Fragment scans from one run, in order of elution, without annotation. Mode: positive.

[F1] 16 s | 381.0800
peak_mz	height (%)
129.0305	4
138.0364	4
141.0306	2
146.0229	2
147.0320	2
150.0362	2
155.0270	3
156.0371	10
161.0298	2
162.0360	3
164.0323	2
165.0427	3
170.0346	2
171.0423	6
183.0424	1
191.0393	3
192.0469	8
193.0544	4
200.0452	10
201.0517	22
202.0599	34
203.0534	100
204.0556	5
205.0685	35
239.0427	2
255.0160	3
297.0283	2
381.0789	10

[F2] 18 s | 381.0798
peak_mz	height (%)
128.0216	1
129.0301	3
138.0355	2
146.0253	2
147.0312	2
150.0367	2
155.0281	4
156.0361	10
161.0278	2
162.0357	3
164.0328	2
165.0412	5
170.0344	3
171.0421	6
183.0423	2
191.0397	4
192.0474	11
193.0541	4
200.0446	16
201.0520	31
202.0601	33
203.0528	100
204.0575	5
205.0682	28
219.0173	1
239.0448	4
255.0174	2
297.0280	2

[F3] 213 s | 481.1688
peak_mz	height (%)
302.0445	5
317.0656	100
318.0695	17
481.1686	31

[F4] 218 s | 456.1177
peak_mz	height (%)
97.0288	2
99.0449	2
107.0224	2
107.0487	19
145.0507	3
169.0511	5
185.0422	4
225.0099	2
238.0500	7
243.0168	4
245.0517	3
247.0533	4
275.0924	5
276.0937	3
295.0243	3
297.0728	13
313.0377	21
314.0346	2
331.0493	100
332.0530	14
333.0496	3
349.0595	68
350.0644	15
351.0657	4
373.0649	5

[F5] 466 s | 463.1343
peak_mz	height (%)
167.0574	10
207.0316	11
209.0108	4
223.0642	51
224.0670	21
225.0426	76
226.0435	16
227.0373	10
281.0506	28
283.0363	7
285.0092	16
286.0109	4
298.0839	5
299.0619	100
300.0641	29
301.0581	16
302.0599	6
355.0713	14
357.0763	4

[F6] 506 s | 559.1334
peak_mz	height (%)
223.0633	14
225.0564	9
227.0382	5
228.0387	5
285.0139	3
287.0048	8
299.0579	5
300.0715	4
301.0612	9
302.0605	3
355.0684	4
356.0703	4
357.0647	12
559.1302	100

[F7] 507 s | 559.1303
peak_mz	height (%)
73.0481	3
223.0652	10
224.0628	4
225.0571	7
227.0366	6
283.0462	4
285.0162	4
287.0061	6
299.0633	7
300.0630	6
301.0601	6
355.0667	4
356.0688	4
357.0677	11
358.0647	4
371.1024	3
373.0980	4
559.1308	100

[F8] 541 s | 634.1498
peak_mz	height (%)
184.8888	4
223.0631	11
224.0594	4
225.0412	5
225.0599	7
226.0445	6
283.0493	4
285.0081	4
286.0079	4
287.0132	7
288.0107	4
299.0616	6
300.0611	5
301.0606	8
302.0605	5
355.0725	8
356.0663	9
357.0698	22
358.0683	18
359.0645	6
360.0330	4
360.0594	4
361.0252	4
362.0249	4
372.0988	4
373.0992	7
374.1020	4
634.1501	100

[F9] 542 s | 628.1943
peak_mz	height (%)
73.0497	6
149.0467	7
167.0544	8
207.0329	9
223.0641	76
224.0638	15
225.0434	31
226.0428	7
267.0033	10
281.0499	15
285.0091	47
286.0078	12
287.0071	9
297.0847	8
299.0614	74
300.0623	23
301.0620	8
303.0210	9
341.0203	8
355.0702	100
356.0692	40
357.0670	19
358.0676	9
359.0302	34
360.0300	10
371.1023	28
372.1009	11
373.0840	11

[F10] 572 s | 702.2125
peak_mz	height (%)
149.0467	11
167.0556	9
223.0648	53
224.0683	8
225.0441	25
267.0011	7
281.0521	11
285.0107	31
286.0126	7
287.0046	8
297.0816	9
299.0619	57
300.0612	16
301.0591	11
303.0237	8
355.0689	100
356.0691	31
357.0678	20
358.0685	6
359.0288	45
360.0294	16
361.0259	10
371.1013	25
372.1035	9
373.0851	6
429.0856	18
430.0891	7
445.1252	7

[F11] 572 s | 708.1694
peak_mz	height (%)
224.0644	5
225.0595	3
283.0519	4
301.0569	7
355.0743	6
357.0659	13
358.0628	8
359.0370	4
362.0290	4
708.1695	100

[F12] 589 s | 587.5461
peak_mz	height (%)
558.0158	11
587.5479	100

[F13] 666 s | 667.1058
peak_mz	height (%)
481.3121	5
509.3132	4
651.4317	4
651.7708	6
667.1045	100

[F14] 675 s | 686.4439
peak_mz	height (%)
670.7776	4
686.4442	100

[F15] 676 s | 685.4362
peak_mz	height (%)
671.4424	5
685.4365	100

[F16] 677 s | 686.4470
peak_mz	height (%)
510.8363	4
671.1239	6
671.4498	4
683.4434	3
686.4488	100

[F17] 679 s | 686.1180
peak_mz	height (%)
475.2901	5
649.4150	5
670.7762	7
671.4436	6
671.7782	5
683.4348	6
686.1202	100

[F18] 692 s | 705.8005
peak_mz	height (%)
417.2467	4
569.3815	4
690.8120	5
705.7997	100

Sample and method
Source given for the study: food metagenome
MS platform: maXis
Preparation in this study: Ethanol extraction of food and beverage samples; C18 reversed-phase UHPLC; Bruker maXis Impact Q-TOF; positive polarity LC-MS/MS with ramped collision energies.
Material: food and beverage
Method: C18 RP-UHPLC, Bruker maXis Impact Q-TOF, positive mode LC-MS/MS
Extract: ethanol
Data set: Global Foodomics dataset 3500
